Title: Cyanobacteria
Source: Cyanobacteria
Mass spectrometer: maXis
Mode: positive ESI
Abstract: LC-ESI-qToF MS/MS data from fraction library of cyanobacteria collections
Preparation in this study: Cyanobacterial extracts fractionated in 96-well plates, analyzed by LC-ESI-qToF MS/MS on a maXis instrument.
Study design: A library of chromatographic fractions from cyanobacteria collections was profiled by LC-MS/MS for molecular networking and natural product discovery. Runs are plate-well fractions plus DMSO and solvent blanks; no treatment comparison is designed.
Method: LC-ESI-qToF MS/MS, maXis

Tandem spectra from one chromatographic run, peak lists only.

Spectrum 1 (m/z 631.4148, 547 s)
{"mz_values": [537.2231, 555.2340, 538.2263, 587.2669, 569.2513, 539.2249, 588.2702, 568.2958, 628.5161, 550.2523, 498.9086, 605.7257, 219.0972, 527.2458, 622.4650, 431.9164, 193.1823, 415.2950, 466.3181, 479.2405, 594.7819, 629.3044, 519.2452, 511.2429, 606.9163, 353.1241, 628.3134, 540.2338], "intensity_values": [1000, 714, 550, 289, 232, 223, 199, 196, 191, 174, 161, 158, 147, 147, 147, 144, 142, 142, 142, 142, 142, 142, 139, 136, 133, 131, 131, 125]}

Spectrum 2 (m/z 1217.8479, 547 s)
{"mz_values": [609.2697, 610.2749, 611.2748, 581.2701, 535.2676, 637.2686, 369.1744, 612.2837, 386.0661, 1126.1685, 755.3451, 1215.0188, 594.3743, 638.2657, 566.2692, 374.3497, 579.2705, 977.5058, 609.4934, 859.0468, 579.5611, 337.2661, 514.5623, 550.2552, 678.5276, 697.1883, 776.7504, 576.3621], "intensity_values": [1000, 442, 151, 46, 33, 31, 29, 28, 27, 26, 26, 26, 25, 25, 25, 24, 24, 24, 24, 23, 23, 22, 22, 22, 22, 21, 21, 21]}

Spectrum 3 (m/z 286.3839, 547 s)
{"mz_values": [284.2920, 208.0945, 203.8654, 209.0938, 251.1157, 98.1042, 135.0819, 236.1359, 268.2546, 284.3342, 229.0806, 266.2769], "intensity_values": [1000, 224, 212, 208, 204, 192, 184, 180, 180, 180, 163, 155]}

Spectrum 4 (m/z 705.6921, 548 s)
{"mz_values": [667.4170, 702.4340, 685.5497, 498.8975, 362.9216, 703.6758, 702.4003, 691.5534, 701.4977, 107.0907, 703.4198, 592.4550, 703.5593, 505.9463, 347.2969, 641.1997, 247.2368, 520.4555, 645.9748, 119.0837, 175.0951, 303.1824, 355.2136, 468.5378, 638.4819, 216.9203, 223.9271, 506.2552], "intensity_values": [1000, 821, 741, 634, 616, 580, 571, 536, 527, 482, 482, 464, 464, 447, 429, 429, 419, 419, 419, 411, 411, 411, 411, 411, 411, 402, 402, 402]}

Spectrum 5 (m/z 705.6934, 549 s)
{"mz_values": [685.5463, 226.9474, 162.1099, 619.8418, 187.1026, 261.2231, 313.2036, 415.2829, 667.4084, 702.4952, 187.1488, 134.0963, 323.0442, 211.0267, 185.1346, 246.1649, 667.3223, 212.0482, 393.3168, 297.0671, 133.1005, 397.3298, 378.3022, 462.9985, 554.2786, 578.4559, 609.5956, 702.6949], "intensity_values": [1000, 648, 615, 615, 582, 582, 571, 571, 571, 571, 549, 538, 528, 516, 494, 494, 494, 484, 484, 472, 461, 461, 451, 451, 451, 451, 451, 451]}

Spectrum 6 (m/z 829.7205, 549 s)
{"mz_values": [743.4376, 784.4738, 661.3912, 783.4621, 811.5008, 704.4003, 744.4354, 551.2787, 647.3645, 244.0311, 242.0733, 236.1518, 520.3113, 827.5323, 826.9684, 745.4125, 826.6251, 252.1320, 701.4210, 430.9453, 514.3637, 826.5657, 204.1638, 201.0795, 513.3804, 700.9551, 143.0328, 283.1232], "intensity_values": [1000, 806, 775, 765, 755, 684, 684, 663, 633, 623, 602, 582, 582, 571, 561, 551, 551, 541, 541, 531, 531, 531, 520, 500, 500, 500, 490, 490]}

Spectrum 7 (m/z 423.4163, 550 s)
{"mz_values": [337.6941, 347.2268, 374.1885, 421.2611, 301.6879, 165.0928, 166.0862, 349.2058, 405.8334, 380.3837, 111.0450, 145.1001, 395.2017, 421.7717, 277.2154, 229.1471, 313.2039, 360.1662, 421.3265, 390.3515, 354.2134, 395.3085], "intensity_values": [1000, 966, 915, 864, 797, 780, 780, 780, 780, 746, 712, 712, 712, 712, 678, 661, 661, 661, 661, 627, 593, 593]}

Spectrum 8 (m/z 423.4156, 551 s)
{"mz_values": [421.2362, 284.2059, 325.2584, 419.7691, 224.1090, 266.1213, 156.9782, 281.1116, 415.2306, 421.2817, 394.1976, 377.1657, 276.1199, 397.7610, 420.3631, 288.9240, 391.8349, 293.1303, 296.1083, 313.2109, 394.2411, 300.2209, 369.7103, 420.7466, 105.0763, 211.1310, 274.1100, 337.1422], "intensity_values": [1000, 534, 524, 514, 505, 505, 495, 495, 495, 486, 476, 467, 448, 448, 448, 438, 438, 429, 429, 429, 429, 419, 419, 419, 400, 400, 400, 400]}

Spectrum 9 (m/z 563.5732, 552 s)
{"mz_values": [561.4100, 561.3541, 561.8586, 335.2173, 220.9425, 145.0988, 270.9600, 556.4877, 444.3610, 485.3147, 230.8792, 499.1670, 560.4197, 154.0874, 288.9247, 533.2614, 561.5859, 539.8989, 252.0754, 561.2513, 333.2035, 535.2700, 148.0351, 259.2402, 415.3035, 508.2903, 197.1518, 235.1274], "intensity_values": [1000, 391, 294, 244, 231, 211, 181, 181, 177, 177, 174, 174, 171, 164, 164, 164, 164, 161, 157, 157, 154, 154, 150, 150, 150, 150, 147, 147]}

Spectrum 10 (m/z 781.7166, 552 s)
{"mz_values": [423.3476, 158.9629, 424.3464, 778.4468, 779.5118, 341.2097, 180.0827, 183.1153, 375.9803, 315.2001, 339.2865, 633.4844, 779.3542, 401.1691, 306.8945, 619.3917, 230.0788, 226.9532, 451.3466, 471.2713, 502.4085, 276.1100, 500.5504, 622.5302, 660.5248, 107.0825, 363.2199, 376.2697], "intensity_values": [1000, 458, 400, 400, 348, 335, 329, 322, 322, 316, 316, 316, 310, 303, 297, 297, 290, 284, 284, 284, 284, 277, 277, 277, 277, 271, 271, 271]}

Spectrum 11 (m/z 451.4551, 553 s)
{"mz_values": [381.2962, 449.2898, 172.1196, 259.1367, 382.3206, 133.0982, 137.0478, 424.1937, 151.9704, 312.9922, 432.2390, 409.3438, 448.3877, 199.0812, 375.3011, 299.2113, 311.7403, 449.3995, 142.0067, 309.2545, 399.3256, 125.0183, 387.8509, 407.3536, 373.1457], "intensity_values": [1000, 649, 483, 465, 448, 421, 412, 404, 377, 377, 377, 369, 360, 351, 351, 342, 342, 342, 333, 333, 333, 325, 316, 316, 307]}

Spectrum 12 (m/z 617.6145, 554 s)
{"mz_values": [615.4723, 441.3383, 165.1028, 605.8775, 407.4355, 255.0343, 471.4322, 576.3227, 527.8853, 553.4169, 305.1499, 317.2165, 543.2367, 614.5314, 338.1838, 215.0780, 425.4363, 328.9357, 125.0583, 342.2134, 160.9895, 310.3115, 606.1812, 421.7099, 431.2633, 472.3052, 575.4034, 534.8752], "intensity_values": [1000, 494, 408, 395, 382, 362, 362, 329, 322, 316, 309, 303, 303, 296, 290, 283, 283, 276, 270, 270, 263, 263, 263, 256, 256, 256, 256, 250]}

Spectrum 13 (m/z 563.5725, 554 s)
{"mz_values": [561.3596, 561.4138, 493.2593, 503.2446, 226.9510, 561.8594, 561.9713, 461.2204, 545.3256, 333.2025, 494.2599, 521.2540, 452.2130, 493.2082, 430.9126, 477.1824, 560.5057, 327.2562, 522.2635, 513.9666, 504.2336, 134.1263, 297.1360, 552.4890, 111.0260, 350.2659, 295.0237, 453.2230], "intensity_values": [1000, 770, 564, 503, 436, 334, 304, 294, 291, 267, 267, 264, 260, 257, 253, 236, 230, 220, 216, 206, 203, 199, 193, 193, 182, 182, 176, 176]}

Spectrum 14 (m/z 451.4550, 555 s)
{"mz_values": [449.3584, 115.0580, 364.3086, 267.1445, 409.0660, 449.3219, 435.8869, 107.0886, 381.2852, 274.0900, 374.1380, 408.3540, 275.1088, 407.3736, 409.3156, 331.2095, 251.1157, 433.3980, 437.3213, 308.8033, 338.1472, 403.0160, 448.3516, 116.0504], "intensity_values": [1000, 719, 663, 607, 584, 573, 539, 517, 517, 495, 495, 495, 483, 483, 483, 461, 450, 450, 438, 427, 416, 416, 416, 405]}

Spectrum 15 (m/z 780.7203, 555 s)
{"mz_values": [541.3054, 776.5490, 423.3482, 349.2281, 469.2742, 552.2708, 387.1223, 484.3985, 385.1848, 761.4860, 137.1037, 266.1438, 307.9089, 777.5266, 335.2265, 97.0311, 390.1466, 772.5029, 376.2268, 401.1328, 431.1972, 475.1852, 611.3793, 735.6089, 97.1017, 219.0884, 765.0057, 231.2056], "intensity_values": [1000, 677, 566, 553, 546, 487, 473, 473, 447, 447, 395, 355, 355, 355, 349, 342, 342, 342, 336, 336, 336, 329, 329, 329, 322, 322, 322, 316]}

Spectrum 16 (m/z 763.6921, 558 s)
{"mz_values": [469.2742, 470.2834, 760.4176, 760.5898, 738.5316, 759.5984, 761.6056, 199.0223, 201.1388, 537.2911, 492.8827, 216.9263, 444.2852, 536.2852, 588.9153, 671.4974, 237.1583, 288.9110, 435.3431, 455.3069, 535.2889, 753.4326, 761.3024, 498.2202, 398.9521, 427.2442, 460.3010, 620.8380], "intensity_values": [1000, 849, 632, 533, 448, 434, 415, 395, 375, 375, 355, 349, 349, 349, 342, 329, 322, 316, 316, 316, 316, 316, 316, 309, 303, 303, 303, 303]}

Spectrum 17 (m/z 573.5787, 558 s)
{"mz_values": [571.3857, 279.2416, 226.9535, 249.0736, 355.2474, 436.8639, 331.1480, 508.8284, 288.3127, 359.3205, 525.2146, 258.1259, 353.6554, 288.1539, 505.1323, 570.4341, 131.0836, 556.3999, 49.9497, 295.2220, 247.1462, 301.1695, 371.1652, 391.0866, 149.0972, 175.1452, 479.3801, 553.2252], "intensity_values": [1000, 656, 622, 589, 566, 566, 555, 544, 533, 533, 522, 511, 500, 489, 489, 489, 478, 478, 467, 467, 456, 456, 456, 444, 433, 433, 433, 433]}

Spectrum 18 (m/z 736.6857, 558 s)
{"mz_values": [454.3568, 317.2130, 498.3445, 704.4944, 183.1124, 674.3983, 717.3701, 151.1181, 237.1521, 430.7678, 131.0973, 243.1244, 734.1421, 548.3409, 732.5309, 186.0726, 228.1751, 286.2463, 517.1338, 569.2942, 373.3184, 446.8809, 304.1568, 311.1646, 479.3365, 700.9605, 733.5573, 646.1520], "intensity_values": [1000, 859, 859, 859, 844, 844, 844, 812, 812, 812, 797, 797, 797, 750, 750, 734, 734, 734, 734, 734, 719, 719, 703, 703, 703, 703, 703, 687]}

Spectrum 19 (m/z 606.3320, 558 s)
{"mz_values": [550.2562, 551.2596, 579.1884, 491.1318, 604.4214, 463.1956, 548.3502, 509.7489, 355.8365, 478.2365, 565.2791, 308.1081, 559.2318, 436.8264, 536.2370, 599.8053, 220.0526, 425.3339, 360.2867, 423.3788, 550.3208, 551.1026, 578.1523, 599.4302, 603.4033, 175.1268, 547.4606, 435.2061], "intensity_values": [1000, 412, 296, 191, 148, 118, 118, 112, 110, 108, 101, 99, 99, 95, 95, 95, 93, 93, 91, 91, 91, 91, 89, 89, 89, 87, 87, 85]}

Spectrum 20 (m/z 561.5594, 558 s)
{"mz_values": [559.3889, 558.4792, 319.1129, 288.9210, 503.2451, 558.9741, 527.3371, 545.3370, 493.6740, 179.0039, 556.2526, 291.2051, 296.2293, 466.5589, 257.1263, 259.1691, 426.9111, 315.2387, 433.3349, 477.6783, 325.2187, 293.7708, 335.2188, 539.1451, 560.0084, 336.2219, 447.2048, 469.7663], "intensity_values": [1000, 472, 451, 369, 356, 339, 313, 292, 283, 275, 245, 240, 236, 236, 232, 227, 227, 223, 219, 215, 197, 193, 193, 193, 193, 189, 189, 189]}

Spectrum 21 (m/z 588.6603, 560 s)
{"mz_values": [536.4645, 223.1449, 558.4419, 236.0749, 571.4756, 177.1629, 462.1302, 260.2370, 135.1168, 261.1654, 586.3307, 416.3178, 187.1408, 585.3638, 585.4052, 53.0653, 277.2153, 446.1705, 586.9762, 121.1073, 147.1166, 351.3022, 501.1783, 528.4666, 585.4973, 586.4849, 273.1785, 322.2760], "intensity_values": [1000, 982, 982, 873, 873, 855, 855, 837, 818, 818, 818, 800, 763, 746, 746, 728, 728, 728, 728, 710, 710, 710, 710, 710, 710, 710, 691, 691]}

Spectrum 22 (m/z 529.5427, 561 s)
{"mz_values": [428.2238, 288.2892, 429.1878, 263.1338, 495.8029, 193.1935, 427.5241, 497.2261, 317.1034, 526.3418, 160.0620, 177.1126, 205.1089, 258.0269, 452.3362, 485.3102, 514.8200, 311.2946, 495.8384, 521.4188, 523.2787, 288.2520, 489.2036, 496.3347, 147.1310, 242.0895, 495.3202, 520.1837], "intensity_values": [1000, 965, 965, 914, 879, 845, 845, 810, 793, 793, 758, 758, 758, 758, 758, 741, 741, 724, 724, 724, 724, 707, 707, 707, 689, 689, 689, 689]}

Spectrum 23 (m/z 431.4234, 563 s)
{"mz_values": [226.9506, 195.0318, 301.0321, 389.1501, 398.7743, 321.2737, 140.9681, 300.1490, 311.2959, 402.2346, 413.3764, 119.0862, 158.9993, 348.1624, 363.3798, 429.4198, 253.1099, 183.1802, 208.1439, 252.8789, 409.3127, 273.9689, 429.3326], "intensity_values": [1000, 372, 345, 338, 331, 324, 317, 317, 317, 303, 303, 297, 290, 290, 290, 290, 262, 255, 255, 255, 248, 241, 179]}

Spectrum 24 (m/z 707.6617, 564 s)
{"mz_values": [421.2672, 705.5313, 422.2610, 493.2910, 704.4487, 505.3647, 536.3365, 403.2585, 437.2619, 688.5016, 467.5388, 463.3108, 535.3338, 224.1213, 421.3148, 670.9939, 130.0494, 464.3164, 549.2092, 171.0853, 425.1831, 647.4318, 533.4126, 226.9445, 263.2150, 213.0583, 522.5881, 172.1514], "intensity_values": [1000, 684, 433, 322, 276, 229, 223, 211, 207, 198, 192, 186, 183, 180, 180, 176, 170, 170, 170, 167, 167, 167, 164, 161, 161, 158, 158, 155]}

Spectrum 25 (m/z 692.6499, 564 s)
{"mz_values": [690.9249, 385.2382, 386.2337, 496.4775, 690.5275, 159.0720, 484.1459, 673.4922, 689.5127, 115.0862, 168.1081, 368.7360, 368.3884, 359.2686, 137.0971, 220.9513, 226.9604, 173.0899, 347.1718, 371.3042, 421.2947, 311.0706, 524.2223, 677.5817, 689.4755, 151.0769, 329.2363, 644.4415], "intensity_values": [1000, 872, 862, 723, 681, 628, 628, 628, 628, 617, 596, 574, 564, 553, 542, 542, 532, 521, 521, 521, 521, 510, 510, 500, 500, 489, 489, 489]}

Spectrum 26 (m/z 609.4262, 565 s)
{"mz_values": [550.2563, 551.2592, 477.2290, 536.2357, 478.2349, 607.1874, 551.3277, 450.2336, 607.5211, 565.2670, 449.2371, 552.2626, 549.2478, 522.2195, 592.2672, 481.0072, 535.2422, 205.0265, 591.2526, 435.2167, 463.2101, 497.5018, 336.1130, 233.1251, 521.2535, 607.3881, 382.8677, 404.9243], "intensity_values": [1000, 423, 217, 187, 177, 175, 167, 163, 160, 152, 148, 148, 133, 131, 129, 123, 123, 117, 117, 113, 108, 108, 106, 104, 104, 104, 100, 100]}

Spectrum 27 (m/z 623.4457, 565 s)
{"mz_values": [550.2561, 551.2610, 595.2559, 478.2619, 621.8930, 477.2264, 451.2398, 463.2156, 535.2311, 535.2703, 537.2457, 536.2679, 450.2412, 464.2118, 479.2339, 382.9028, 307.1977, 342.1920, 493.2637, 376.2392, 620.4222, 620.9283, 303.0860, 190.1883, 522.6104, 308.0073, 536.2230, 596.6673], "intensity_values": [1000, 495, 330, 281, 256, 250, 247, 241, 210, 210, 193, 176, 170, 165, 165, 162, 159, 159, 156, 153, 153, 153, 151, 145, 145, 139, 139, 139]}

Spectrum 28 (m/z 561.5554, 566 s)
{"mz_values": [559.3961, 558.4896, 559.4889, 558.4214, 221.1078, 226.9507, 549.9640, 333.2065, 496.2906, 528.3112, 558.5340, 427.2158, 466.4218, 555.8637, 559.8287, 359.1512, 377.2392, 222.1208, 519.2087, 549.4555, 491.4179, 494.9794, 335.2140, 343.0683, 304.1779, 317.2169, 323.1125, 544.3742], "intensity_values": [1000, 321, 310, 287, 236, 231, 231, 204, 167, 167, 154, 146, 146, 141, 138, 135, 133, 130, 130, 130, 127, 127, 125, 125, 122, 122, 122, 122]}

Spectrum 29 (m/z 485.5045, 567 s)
{"mz_values": [482.5310, 464.2629, 451.2896, 107.0208, 221.1403, 483.5292, 482.2907, 483.3451, 290.0046, 219.1783, 390.2139, 267.1123, 185.1348, 206.1618, 171.1215, 465.2323, 311.2737, 470.4181, 473.9115, 395.9972, 482.8158, 293.1099, 317.2913, 465.3482, 482.4662, 280.8948, 390.7093, 462.9862], "intensity_values": [1000, 685, 638, 569, 546, 523, 508, 469, 454, 438, 415, 408, 400, 400, 392, 362, 354, 354, 354, 346, 346, 338, 338, 338, 338, 331, 323, 323]}

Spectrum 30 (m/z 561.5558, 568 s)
{"mz_values": [333.1991, 559.3853, 334.2084, 322.8799, 371.6945, 548.4062, 558.0015, 324.2077, 197.1350, 221.1089, 548.3549, 158.9663, 533.3306, 559.7826, 139.0349, 320.8665, 503.2111, 169.0946, 222.1147, 558.5228, 107.0454, 174.1067, 550.9346, 220.9315, 511.2505, 109.0994, 314.1869, 384.2155], "intensity_values": [1000, 637, 602, 478, 478, 434, 425, 416, 407, 407, 407, 398, 398, 398, 389, 389, 389, 380, 380, 380, 372, 372, 372, 354, 354, 345, 345, 345]}
